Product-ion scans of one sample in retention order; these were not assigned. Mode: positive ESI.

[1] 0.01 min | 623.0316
# mz,intensity
623.0320,100.0
558.0140,31.1
541.0052,10.5
540.0029,90.8
477.9833,34.7
475.9889,20.9
457.9760,5.3
455.9815,16.4
415.9637,11.4
413.9678,12.1
393.9597,19.6
351.9466,6.8
331.9403,9.9
289.9263,6.3

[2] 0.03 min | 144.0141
# mz,intensity
144.0140,28.0
138.9884,4.1
126.0014,21.4
114.9861,4.4
113.9941,8.3
112.9902,100.0
111.9831,25.1
70.9469,4.4

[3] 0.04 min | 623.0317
# mz,intensity
623.0319,100.0
558.0137,28.7
541.0054,9.4
540.0026,87.6
477.9841,34.5
475.9870,18.7
457.9767,5.1
455.9810,16.7
415.9631,12.8
413.9682,12.3
393.9601,17.9
351.9479,7.6
331.9393,8.9
289.9263,5.8

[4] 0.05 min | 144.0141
# mz,intensity
144.0143,26.2
125.9994,21.5
121.9359,2.9
113.9907,6.8
112.9899,100.0
111.9819,30.4
98.9846,5.1

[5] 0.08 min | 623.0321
# mz,intensity
623.0312,100.0
558.0140,28.6
541.0068,10.8
540.0027,85.4
477.9829,31.8
475.9877,18.5
457.9772,5.8
455.9810,14.2
415.9639,11.2
413.9679,11.3
393.9609,17.9
351.9478,6.9
331.9399,9.9
289.9260,5.6

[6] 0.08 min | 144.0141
# mz,intensity
144.0142,40.4
136.9200,5.4
126.0004,29.5
114.9871,8.2
113.9918,12.7
112.9903,100.0
111.9825,40.9
86.0153,4.3
80.0022,4.8
71.9546,7.8
70.9483,6.0
60.9353,3.8

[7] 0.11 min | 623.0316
# mz,intensity
623.0326,100.0
558.0140,31.7
541.0073,11.4
540.0029,88.0
477.9843,34.2
475.9878,19.8
457.9762,6.1
455.9808,17.2
415.9636,12.8
413.9676,13.1
393.9609,19.5
351.9475,7.5
331.9396,10.5
289.9251,6.7

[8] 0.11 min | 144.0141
# mz,intensity
144.0142,23.7
138.9843,3.4
127.0037,3.0
126.0005,20.9
121.9317,4.2
114.9862,3.4
113.9946,4.6
112.9904,100.0
111.9824,41.4
98.9618,4.1
97.9645,3.6
96.9669,3.0
84.9658,4.4
80.0059,4.3

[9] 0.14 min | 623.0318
# mz,intensity
623.0325,100.0
558.0147,33.0
541.0066,11.8
540.0032,95.7
477.9840,34.6
475.9892,19.6
457.9774,5.9
455.9808,17.8
415.9636,12.0
413.9683,14.6
393.9598,20.5
351.9483,6.8
331.9394,9.5
289.9258,5.7

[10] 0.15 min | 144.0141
# mz,intensity
144.0130,23.5
126.0012,23.1
114.9857,4.0
113.9916,6.4
112.9903,100.0
111.9826,20.8
96.9649,3.0

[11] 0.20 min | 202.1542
# mz,intensity
202.1548,13.8
179.0137,12.6
164.9606,21.2
162.9629,30.4
152.9771,23.7
138.9930,19.0
136.9946,100.0
134.9623,15.2
118.9807,55.6
117.9961,11.6
116.9486,22.5
102.0508,21.9
100.9682,25.6
98.9329,16.2

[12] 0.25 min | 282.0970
# mz,intensity
253.0913,16.0
249.1133,3.3
223.0784,3.9
221.1167,14.3
204.0870,5.8
144.0145,5.4
137.0475,11.0
125.0529,3.7
124.0494,56.2
123.0418,100.0
122.0336,10.0
118.0482,9.3
110.0315,41.5
82.0074,3.6

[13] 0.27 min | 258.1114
# mz,intensity
258.1134,3.0
184.0692,3.8
172.0374,4.1
171.0336,100.0
155.0366,11.5
141.0372,4.0
140.0341,52.1

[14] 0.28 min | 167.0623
# mz,intensity
167.0625,15.0
150.0336,2.2
139.0636,23.9
136.9939,7.1
136.0514,2.5
123.0412,6.8
122.0341,27.1
118.9814,4.8
102.9290,2.5
95.0170,2.1
84.9151,12.6
82.0025,5.9
80.9991,100.0

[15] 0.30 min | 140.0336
# mz,intensity
140.0325,7.9
136.9957,8.5
134.9595,12.2
125.9993,7.3
118.9812,9.1
116.9464,23.0
104.9601,7.9
99.9389,10.5
98.9331,15.7
98.0424,8.0
97.0339,100.0
83.0147,7.9
80.9991,48.6
68.0014,19.4

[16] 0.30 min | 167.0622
# mz,intensity
167.0625,10.6
160.0144,2.2
139.0628,24.6
136.9944,7.1
123.0410,5.0
122.0340,27.6
120.0435,9.5
118.9822,4.2
109.0366,3.2
103.0129,6.8
102.9287,3.2
84.9148,13.7
82.0029,6.1
80.9989,100.0

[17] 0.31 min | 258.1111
# mz,intensity
172.0394,6.2
171.0333,100.0
158.9657,4.6
155.0374,9.3
154.0108,9.6
152.9737,6.7
143.0495,4.7
136.9995,5.3
134.9619,5.8
123.0399,5.1
122.0334,11.2
119.0531,4.0
118.0483,35.6
98.9330,12.9

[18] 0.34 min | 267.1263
# mz,intensity
267.1261,27.8
239.1287,21.7
237.1118,28.2
209.1151,26.7
174.0726,6.2
139.0631,16.6
136.0257,9.4
124.0482,29.2
123.0419,100.0
122.0337,90.2
118.0474,8.5
110.0324,6.9
82.0053,4.2
80.9991,41.3

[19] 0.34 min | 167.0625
# mz,intensity
167.0630,11.4
139.0634,15.5
136.9959,3.5
136.0515,5.2
123.0409,10.2
122.0337,31.6
120.0433,9.2
110.0311,3.1
109.0355,4.6
107.0207,3.6
103.0132,8.4
84.9155,6.0
82.0036,4.3
80.9989,100.0

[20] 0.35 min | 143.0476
# mz,intensity
143.0475,6.5
126.0004,28.0
121.9295,2.1
113.9936,4.7
112.9901,100.0
111.9823,33.1
98.9837,2.1
98.0413,3.9
97.0339,20.9
85.9743,2.1
80.0035,3.4
70.9460,3.3
68.0003,9.6

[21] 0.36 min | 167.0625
# mz,intensity
167.0625,17.9
139.0626,20.3
136.9946,2.9
136.0490,3.1
123.0425,5.4
122.0338,22.4
120.0428,13.3
110.0292,2.2
103.0137,13.2
102.9297,2.7
95.0056,2.4
84.9159,4.9
82.0042,8.2
80.9991,100.0

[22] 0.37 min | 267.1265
# mz,intensity
267.1267,35.8
239.1282,29.2
237.1132,31.9
209.1145,48.1
167.0626,7.7
150.0338,6.0
139.0636,17.6
136.0273,12.8
124.0499,34.3
123.0417,100.0
122.0339,97.4
118.0479,5.3
110.0311,7.9
80.9988,45.3

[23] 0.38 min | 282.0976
# mz,intensity
282.0991,3.8
253.1443,3.7
253.0899,17.9
249.1156,3.1
223.0787,3.4
221.1163,11.2
204.0874,7.2
144.0148,7.8
137.0478,10.8
124.0493,54.9
123.0418,100.0
122.0343,12.9
118.0490,5.6
110.0315,45.0

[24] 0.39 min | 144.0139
# mz,intensity
144.0143,31.3
127.0034,2.3
126.0006,26.1
114.9873,5.0
113.9940,7.8
112.9901,100.0
111.9822,34.7
97.0333,2.2
85.9738,2.4
84.9655,3.0
80.0028,2.5

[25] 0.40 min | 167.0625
# mz,intensity
167.0627,11.2
153.0320,10.9
150.0592,12.0
139.0644,23.9
123.0410,10.6
122.0333,25.7
121.0462,24.9
120.0428,100.0
105.0030,15.3
103.0130,83.8
95.0055,23.7
80.9993,93.7
79.0091,11.9
76.9907,17.0

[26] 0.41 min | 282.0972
# mz,intensity
253.0915,15.6
249.1133,3.2
223.0780,3.2
221.1165,12.9
204.0868,5.8
144.0137,6.9
139.0624,3.3
137.0473,10.2
125.0532,5.4
124.0493,55.1
123.0416,100.0
122.0336,7.6
110.0318,42.2
107.0204,2.3

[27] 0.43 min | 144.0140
# mz,intensity
144.0141,28.9
127.0042,2.3
126.0005,22.2
114.9851,3.5
113.9936,6.5
112.9901,100.0
111.9823,30.9
98.9846,2.3

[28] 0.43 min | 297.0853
# mz,intensity
297.0857,9.8
269.0883,3.3
205.1198,3.4
192.0319,2.5
188.0905,4.8
163.0663,4.8
150.0333,3.4
147.0565,2.4
123.0403,14.2
122.0339,100.0
80.9992,6.9

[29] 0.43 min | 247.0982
# mz,intensity
247.0982,95.5
219.1006,55.2
203.0747,10.3
202.0719,85.8
189.0859,10.0
184.0580,12.4
178.0698,11.4
175.0717,15.1
174.0731,100.0
173.0651,13.3
161.0405,36.3
160.0556,57.2
133.0407,27.2
123.0412,26.5

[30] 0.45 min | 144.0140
# mz,intensity
144.0144,28.0
126.0004,26.1
114.9867,5.1
113.9939,7.2
112.9901,100.0
111.9822,36.0
98.9842,2.4
84.9655,2.5
80.0027,2.1
70.9475,3.6

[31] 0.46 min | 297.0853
# mz,intensity
297.0860,11.9
269.0881,2.6
221.0617,2.4
205.1192,4.0
192.0310,2.9
188.0901,4.8
163.0680,4.8
123.0398,15.1
122.0337,100.0
80.9989,6.7

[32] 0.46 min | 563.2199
# mz,intensity
563.2203,34.9
283.1045,17.3
281.0889,10.0
265.0907,10.8
264.0838,23.1
263.0772,18.0
254.0980,8.5
253.0914,23.5
249.1144,8.7
221.1161,17.5
124.0496,100.0
123.0419,84.4
122.0334,9.5
110.0315,41.1

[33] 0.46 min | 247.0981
# mz,intensity
247.0979,88.9
219.1005,42.1
202.0721,81.7
189.0851,10.1
178.0686,11.0
175.0714,15.5
174.0735,100.0
173.0654,10.1
161.0406,32.4
160.0558,61.8
159.0479,11.2
148.0528,10.2
133.0405,23.7
123.0419,30.4

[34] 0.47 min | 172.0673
# mz,intensity
172.0677,100.0
155.0249,1.6
140.0739,2.2
138.9824,2.5
128.0125,2.8
124.0405,3.9
106.0235,2.0
104.0104,1.7
94.0097,8.0
93.0013,6.8
87.0013,2.6
80.0012,1.8
68.9835,2.4
68.0000,10.5

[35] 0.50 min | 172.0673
# mz,intensity
172.0674,100.0
155.0271,8.0
138.9810,5.6
131.8937,2.3
130.0280,6.7
128.0126,7.2
120.9700,2.5
112.0354,3.3
94.0099,15.6
93.0008,15.9
90.8594,5.4
86.0158,4.3
83.0253,2.3
68.0004,3.2

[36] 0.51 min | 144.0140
# mz,intensity
144.0141,30.3
127.0035,2.1
126.0003,24.2
114.9869,3.5
113.9933,6.9
112.9902,100.0
111.9823,34.6
98.9844,2.5

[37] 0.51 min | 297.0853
# mz,intensity
297.0854,9.8
278.1081,2.1
269.0862,2.6
205.1190,4.9
192.0328,2.2
191.0652,2.2
188.0898,4.4
163.0668,4.9
154.0106,2.4
150.0342,2.9
147.0562,2.1
123.0404,16.0
122.0338,100.0
80.9995,9.6

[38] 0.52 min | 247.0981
# mz,intensity
247.0984,97.4
219.1003,38.8
203.0744,10.5
202.0717,76.6
176.0775,11.4
175.0730,14.0
174.0737,100.0
173.0657,10.1
161.0404,27.7
160.0558,47.8
134.0345,9.8
133.0398,16.5
123.0418,26.8
122.0335,10.3

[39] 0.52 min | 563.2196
# mz,intensity
563.2194,30.1
545.2082,9.4
283.1048,14.2
281.0892,12.0
265.0894,9.6
264.0837,20.4
263.0764,18.9
253.0915,27.8
221.1164,19.2
125.0522,10.1
124.0494,100.0
123.0420,84.5
122.0345,10.2
110.0313,39.1

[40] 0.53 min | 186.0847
# mz,intensity
186.0848,100.0
181.0004,1.7
158.0487,1.6
150.0582,2.8
140.0730,4.4
138.9832,2.0
138.0581,3.2
110.0580,1.5
100.0342,4.9
94.0226,2.9
86.0141,1.6
84.0348,1.6
83.0041,2.6
82.0199,23.8

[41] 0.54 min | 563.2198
# mz,intensity
563.2183,29.0
545.2101,8.2
283.1057,15.5
281.0890,13.3
265.0910,13.6
264.0835,22.1
263.0774,19.8
254.0966,8.6
253.0914,22.6
221.1154,17.6
124.0492,100.0
123.0418,81.4
122.0342,11.7
110.0315,40.7

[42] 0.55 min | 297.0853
# mz,intensity
297.0858,9.3
278.1072,4.8
269.0885,4.4
205.1201,5.0
191.0650,7.8
189.0869,3.0
188.0911,4.5
163.0670,12.4
154.0099,7.7
150.0350,3.6
123.0404,21.5
122.0338,100.0
110.0307,5.1
80.9990,11.1

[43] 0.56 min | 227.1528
# mz,intensity
227.1514,7.2
210.0405,5.4
209.1395,14.2
199.1532,5.0
182.0832,5.5
123.0430,7.2
118.0195,5.0
117.0204,5.4
110.0180,7.1
109.0223,5.5
105.0325,9.1
101.0742,17.5
100.0704,100.0
83.0395,5.0

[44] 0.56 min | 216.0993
# mz,intensity
216.1006,6.2
199.0940,4.1
198.0856,47.9
173.9551,4.2
169.0751,11.1
168.0710,100.0
158.0274,3.9
150.9359,10.6
150.0577,32.9
140.0723,12.2
138.0556,6.1
124.0383,4.5
122.0579,6.6
94.0219,4.3

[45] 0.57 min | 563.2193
# mz,intensity
563.2212,41.7
283.1048,18.2
281.0886,13.8
265.0928,8.6
264.0837,23.6
263.0766,23.3
254.0970,7.6
253.0914,27.5
221.1169,17.5
125.0515,9.6
124.0493,100.0
123.0416,86.3
122.0335,17.2
110.0315,50.6

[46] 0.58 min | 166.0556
# mz,intensity
121.0462,9.0
120.0432,100.0
118.0256,4.9
107.0090,4.0
105.0041,9.6
104.0155,4.5
103.0131,81.7
102.0047,3.0
95.0065,7.9
93.0254,6.4
91.0109,10.3
80.9988,6.5
79.0080,4.2
76.9917,3.9

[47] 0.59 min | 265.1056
# mz,intensity
263.0760,95.1
245.0660,10.9
232.0546,43.9
231.0448,9.7
222.0468,9.8
200.0784,7.8
199.0715,23.5
167.0625,31.7
147.0438,12.9
139.0630,23.0
123.0417,100.0
122.0341,70.9
114.9822,12.4
80.9991,21.6

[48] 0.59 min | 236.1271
# mz,intensity
236.1270,100.0
176.0805,4.5
174.0609,3.8
163.0565,3.8
158.0643,5.7
149.0448,5.3
146.0288,4.4
135.0484,6.3
134.0245,4.0
123.0411,12.1
98.0217,4.0
91.0109,4.1
86.9999,5.3
80.9983,3.7

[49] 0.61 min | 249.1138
# mz,intensity
249.1162,13.4
247.0971,18.9
219.0994,9.3
202.0718,17.2
174.0730,22.0
162.0688,7.0
161.0405,6.2
160.0547,13.3
136.0763,7.9
133.0385,7.6
124.0453,11.7
123.0417,100.0
122.0337,18.6
80.9989,9.7

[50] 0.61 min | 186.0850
# mz,intensity
186.0844,100.0
156.0686,2.1
150.0596,2.5
142.0318,3.1
128.0309,2.6
126.0572,2.4
118.9285,3.1
116.9335,3.3
115.0152,2.6
100.0338,6.8
98.0176,2.7
94.0236,2.0
83.0049,3.0
82.0197,21.9

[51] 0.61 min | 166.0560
# mz,intensity
139.0635,2.7
121.0468,13.4
120.0429,100.0
118.0239,2.8
107.0090,3.7
105.0049,8.9
104.0184,6.3
103.0128,89.5
95.0075,4.4
93.0273,4.3
91.0104,11.7
80.9998,4.2
79.0081,5.7
76.9925,4.1

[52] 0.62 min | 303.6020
# mz,intensity
296.1004,3.6
281.0874,3.7
264.1264,4.9
254.0957,3.6
253.0910,10.9
235.0798,13.2
221.1149,5.3
144.0145,7.5
137.0480,4.9
126.0025,4.0
124.0491,45.8
123.0419,100.0
122.0339,7.4
110.0318,39.3

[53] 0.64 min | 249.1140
# mz,intensity
249.1171,7.7
247.0970,5.3
221.1143,4.1
219.1021,5.1
210.0436,6.6
202.0718,8.9
190.0730,4.4
174.0726,9.5
161.0636,4.0
136.0779,4.5
124.0466,6.9
123.0417,100.0
122.0338,16.9
80.9991,10.8

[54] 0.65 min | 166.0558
# mz,intensity
149.0314,5.9
122.0337,4.8
121.0458,12.8
120.0429,100.0
119.0345,5.3
117.0183,4.3
105.0069,9.6
104.0154,7.9
103.0127,73.8
96.0117,4.3
95.0060,11.8
93.0263,9.8
91.0110,15.3
80.9993,16.6

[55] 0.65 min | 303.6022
# mz,intensity
296.0991,9.4
264.1264,8.9
253.0935,14.0
235.0817,8.3
221.1160,5.2
203.1023,3.9
186.0742,11.1
139.0647,4.3
137.0491,4.7
125.0568,3.9
124.0488,49.8
123.0420,100.0
122.0323,5.0
110.0319,36.4

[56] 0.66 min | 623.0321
# mz,intensity
623.0325,100.0
559.0166,4.7
558.0138,31.2
541.0054,11.7
540.0031,88.8
477.9845,33.9
475.9877,20.2
457.9763,6.2
455.9804,16.0
415.9638,12.5
413.9675,12.2
393.9611,17.9
351.9457,8.8
331.9401,10.1

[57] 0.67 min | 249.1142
# mz,intensity
249.1135,6.3
219.0968,2.7
210.0441,4.2
204.0879,3.5
202.0688,3.6
190.0690,3.4
174.0740,5.8
162.0699,3.2
160.0553,2.6
124.0471,7.7
123.0417,100.0
122.0341,10.6
82.0064,3.8
80.9999,8.5

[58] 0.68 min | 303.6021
# mz,intensity
301.1400,4.8
264.1299,6.7
253.0887,8.4
235.0782,19.4
227.1504,5.2
203.1019,7.4
202.0868,6.3
186.0782,4.8
137.0466,7.2
125.0513,7.1
124.0493,58.1
123.0416,100.0
122.0343,5.9
110.0316,24.3

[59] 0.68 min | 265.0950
# mz,intensity
265.0936,16.5
263.0759,23.1
237.1031,6.2
232.0589,9.5
220.0659,8.5
199.0741,8.8
185.0655,8.9
174.0725,6.7
163.0691,8.6
152.0372,6.1
124.0475,10.1
123.0418,100.0
122.0342,39.4
80.9991,18.9

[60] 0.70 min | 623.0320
# mz,intensity
623.0320,100.0
558.0146,29.1
541.0055,11.0
540.0026,84.0
477.9832,31.5
475.9869,19.0
457.9752,4.1
455.9805,15.9
415.9646,10.4
413.9681,12.3
393.9601,16.9
351.9476,7.2
331.9399,9.3
289.9258,4.9

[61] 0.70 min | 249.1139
# mz,intensity
249.1135,9.0
247.0970,2.5
220.0504,2.7
210.0442,2.6
204.0875,4.9
179.0223,3.3
176.0534,4.2
174.0748,3.7
162.0709,6.0
160.0530,2.7
124.0458,11.3
123.0418,100.0
122.0343,8.5
80.9995,5.0

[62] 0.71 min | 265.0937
# mz,intensity
265.0929,16.6
263.0789,16.7
237.0950,12.2
232.0561,4.4
220.0690,7.2
185.0669,5.6
174.0727,9.1
167.0615,5.2
154.0530,5.9
152.0744,5.2
124.0480,14.6
123.0418,100.0
122.0338,35.1
80.9995,5.7

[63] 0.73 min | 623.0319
# mz,intensity
623.0323,100.0
558.0132,29.0
541.0065,11.7
540.0032,88.0
477.9830,33.3
475.9870,18.5
455.9807,16.2
415.9629,11.7
413.9682,14.3
395.9589,4.6
393.9605,16.1
351.9475,6.8
331.9395,9.6
289.9255,5.5

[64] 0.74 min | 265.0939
# mz,intensity
265.0934,10.2
263.0762,12.3
237.0954,7.8
220.0674,9.1
218.0507,8.0
185.0661,10.1
174.0722,6.3
154.0540,8.2
152.0384,5.3
124.0463,10.7
123.0415,100.0
122.0339,28.4
82.0075,5.9
80.9979,12.9

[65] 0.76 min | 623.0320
# mz,intensity
623.0320,100.0
558.0140,24.0
541.0049,8.9
540.0032,76.4
477.9837,30.0
475.9884,17.1
457.9771,5.2
455.9806,15.4
415.9647,10.1
413.9688,10.6
393.9608,16.5
351.9484,6.6
331.9393,7.8
289.9269,5.4

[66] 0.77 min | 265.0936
# mz,intensity
265.0918,10.7
263.0752,9.0
220.0680,9.5
185.0708,6.7
175.0709,5.1
174.0740,5.9
165.0450,5.5
154.0550,15.4
137.0463,6.4
124.0469,9.0
123.0415,100.0
122.0340,37.1
108.0405,5.0
80.9987,10.0

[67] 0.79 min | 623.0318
# mz,intensity
623.0328,100.0
558.0140,31.2
541.0057,10.6
540.0032,86.6
477.9844,33.8
475.9878,21.7
457.9772,5.7
455.9807,17.2
415.9645,13.8
413.9692,11.1
393.9612,21.4
351.9454,8.5
331.9391,10.4
289.9261,5.8

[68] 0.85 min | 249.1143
# mz,intensity
247.0975,5.7
220.0547,14.5
210.0439,31.6
188.0660,10.3
179.0239,17.2
176.0801,5.0
174.0737,7.5
162.0681,5.4
159.0709,7.6
147.0499,5.4
124.0475,9.6
123.0417,100.0
122.0352,8.3
80.9997,5.2

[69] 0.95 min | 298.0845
# mz,intensity
282.0909,16.2
281.0898,100.0
253.0917,43.3
251.0738,16.7
223.0793,16.9
221.1180,19.7
164.0627,23.4
144.0139,30.4
137.0471,13.3
136.0285,14.0
124.0485,48.4
123.0419,54.9
122.0341,43.9
110.0305,60.3

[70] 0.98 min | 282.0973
# mz,intensity
254.0956,2.4
253.0920,19.2
223.0792,4.3
221.1167,8.8
204.0868,4.3
144.0144,7.3
139.0646,4.3
137.0480,11.2
125.0543,2.5
124.0500,53.1
123.0416,100.0
122.0333,4.6
110.0312,44.6
82.0066,2.1

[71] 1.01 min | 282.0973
# mz,intensity
253.0908,20.6
249.1142,3.5
223.0787,4.4
221.1159,14.5
204.0881,8.7
174.0748,3.1
144.0164,6.9
139.0647,4.4
137.0474,12.3
125.0541,3.8
124.0494,65.5
123.0417,100.0
122.0349,6.4
110.0315,56.2

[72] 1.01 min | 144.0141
# mz,intensity
144.0148,28.7
128.0148,2.1
127.0017,2.2
126.0000,20.1
114.9910,2.0
113.9910,7.3
112.9899,100.0
111.9821,47.7
91.0093,2.8
71.9564,2.9
70.9461,2.9

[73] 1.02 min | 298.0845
# mz,intensity
296.1352,10.4
282.0939,22.3
281.0888,80.1
253.0914,47.4
223.0752,9.6
221.1141,11.9
164.0630,11.1
148.0513,11.6
144.0142,13.1
136.0263,13.1
124.0495,53.1
123.0420,100.0
122.0337,24.5
110.0311,87.7

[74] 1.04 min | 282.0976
# mz,intensity
253.0924,15.3
223.0773,4.0
221.1163,11.7
204.0872,5.1
144.0144,7.9
139.0642,3.6
138.0524,2.4
137.0480,12.1
125.0543,3.8
124.0493,54.4
123.0418,100.0
122.0344,5.8
111.0345,3.7
110.0310,43.5

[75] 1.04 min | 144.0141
# mz,intensity
144.0137,25.2
127.0041,2.2
126.0005,25.9
113.9935,9.5
112.9904,100.0
111.9816,32.4
98.9840,6.4
85.9732,4.2
80.0036,5.1
70.9457,4.1

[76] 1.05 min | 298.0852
# mz,intensity
282.0969,15.0
281.0885,100.0
253.0900,66.9
223.0753,14.3
221.1171,23.1
167.0601,9.3
144.0150,12.3
138.0318,9.8
137.0485,13.5
136.0270,34.3
124.0490,86.4
123.0417,77.1
122.0340,33.2
110.0317,97.2

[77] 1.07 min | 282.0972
# mz,intensity
254.0988,2.2
253.0912,20.8
249.1173,3.2
223.0773,3.4
221.1160,13.7
204.0866,7.1
165.0455,2.6
144.0151,8.4
139.0643,4.2
137.0466,12.9
124.0492,58.2
123.0417,100.0
122.0340,8.5
110.0318,47.9

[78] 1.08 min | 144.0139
# mz,intensity
144.0141,25.5
126.0005,30.9
114.9901,3.6
113.9944,6.2
113.9790,3.3
112.9899,100.0
111.9820,48.1
98.9827,2.3
84.9663,2.9
80.0030,4.4

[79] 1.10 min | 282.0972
# mz,intensity
253.0914,16.6
223.0795,5.2
221.1176,12.0
204.0874,4.2
144.0111,4.4
139.0643,3.8
137.0484,12.2
125.0517,4.7
124.0496,46.7
123.0419,100.0
122.0334,4.5
111.0348,4.7
110.0315,37.1
82.0079,3.1

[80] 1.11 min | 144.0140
# mz,intensity
144.0139,25.2
126.0007,23.3
114.9863,4.5
113.9950,7.6
113.9789,4.3
112.9903,100.0
111.9824,46.1
85.9755,2.1
84.9637,2.4

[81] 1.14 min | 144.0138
# mz,intensity
144.0144,32.0
128.0104,2.2
127.0045,2.1
126.0003,20.2
113.9935,6.2
112.9899,100.0
111.9820,48.3
98.9831,3.3
97.9633,2.8
85.9751,2.6
84.9646,3.0
80.0035,5.3
71.9556,3.5
70.9460,4.8

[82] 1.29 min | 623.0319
# mz,intensity
623.0319,100.0
558.0137,29.0
541.0051,9.4
540.0031,87.4
477.9827,33.6
475.9872,19.0
457.9772,5.1
455.9810,15.3
415.9626,11.4
413.9677,10.9
393.9610,20.2
351.9482,5.8
331.9391,10.1
289.9255,4.7

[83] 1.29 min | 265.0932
# mz,intensity
265.0910,11.7
237.0956,7.4
220.0661,8.9
191.1025,5.6
174.0723,4.4
173.0666,3.1
163.0676,4.3
162.0660,2.3
152.0731,2.4
124.0447,4.9
123.0419,100.0
122.0337,28.8
82.0080,2.6
80.9990,7.7

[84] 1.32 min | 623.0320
# mz,intensity
623.0328,100.0
558.0143,29.5
541.0058,10.9
540.0026,89.1
477.9839,33.5
475.9873,19.5
457.9761,5.3
455.9809,16.1
415.9639,10.4
413.9686,12.8
393.9602,18.4
351.9487,6.8
331.9398,10.4
289.9254,5.6

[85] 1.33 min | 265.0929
# mz,intensity
265.0930,11.8
237.0945,4.2
220.0668,11.1
203.1035,2.6
191.1018,3.8
179.0364,3.0
174.0734,5.3
128.0338,2.7
124.0461,6.6
123.0415,100.0
122.0338,20.6
116.0118,2.6
82.0070,3.5
80.9990,6.1

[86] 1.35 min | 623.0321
# mz,intensity
623.0319,100.0
558.0141,29.1
541.0051,9.9
540.0029,86.5
477.9836,32.6
475.9877,19.8
457.9763,5.0
455.9807,15.8
415.9649,11.8
413.9685,12.4
393.9609,18.0
351.9481,7.8
331.9394,8.1
289.9264,5.2

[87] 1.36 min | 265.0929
# mz,intensity
265.0928,11.0
237.0966,5.3
220.0649,5.5
191.0991,3.0
179.0340,3.8
174.0718,7.9
173.0665,2.5
124.0460,7.8
123.0417,100.0
122.0339,22.8
82.0069,4.7
80.9994,5.8

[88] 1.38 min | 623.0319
# mz,intensity
623.0322,100.0
558.0134,28.0
541.0055,10.3
540.0034,82.9
477.9836,30.0
475.9876,18.4
457.9767,4.4
455.9808,13.7
415.9633,12.3
413.9671,11.1
393.9612,15.6
351.9481,7.1
331.9399,7.4
289.9269,5.0

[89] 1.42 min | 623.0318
# mz,intensity
623.0314,100.0
558.0139,29.0
541.0048,9.8
540.0029,86.0
477.9839,32.2
475.9868,17.7
457.9768,5.3
455.9818,15.7
415.9644,11.4
413.9686,13.0
393.9603,19.4
351.9466,7.2
331.9407,8.7
289.9261,6.2

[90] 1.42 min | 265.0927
# mz,intensity
265.0930,16.4
237.0963,8.0
220.0659,7.4
191.1010,7.4
186.0784,2.3
179.0363,3.9
175.0731,2.7
174.0730,10.0
124.0456,6.8
123.0417,100.0
122.0334,20.3
116.0146,3.1
82.0064,3.1
80.9989,6.3

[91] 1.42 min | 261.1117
# mz,intensity
261.1122,100.0
242.0673,2.8
217.1102,4.5
198.0827,5.4
189.0772,3.3
176.0695,2.9
174.9562,3.4
174.0722,3.2
123.0417,20.1
122.0336,7.1
109.0271,3.3
86.0508,2.9
83.9995,3.1
80.9996,4.3

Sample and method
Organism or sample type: Pseudo-nitzschia multistriata
MS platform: impact HD
Preparation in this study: Cells dried and extracted with methanol; supernatants extracted by C18 solid phase extraction and eluted with methanol. UPLC Kinetex C18 column, Bruker Maxis Impact Q-TOF, ESI positive mode.
Run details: extract: methanol; C18 solid phase extraction; material: culture supernatant (exometabolome)
Project: Pseudo-nitzschia multistriata
Repository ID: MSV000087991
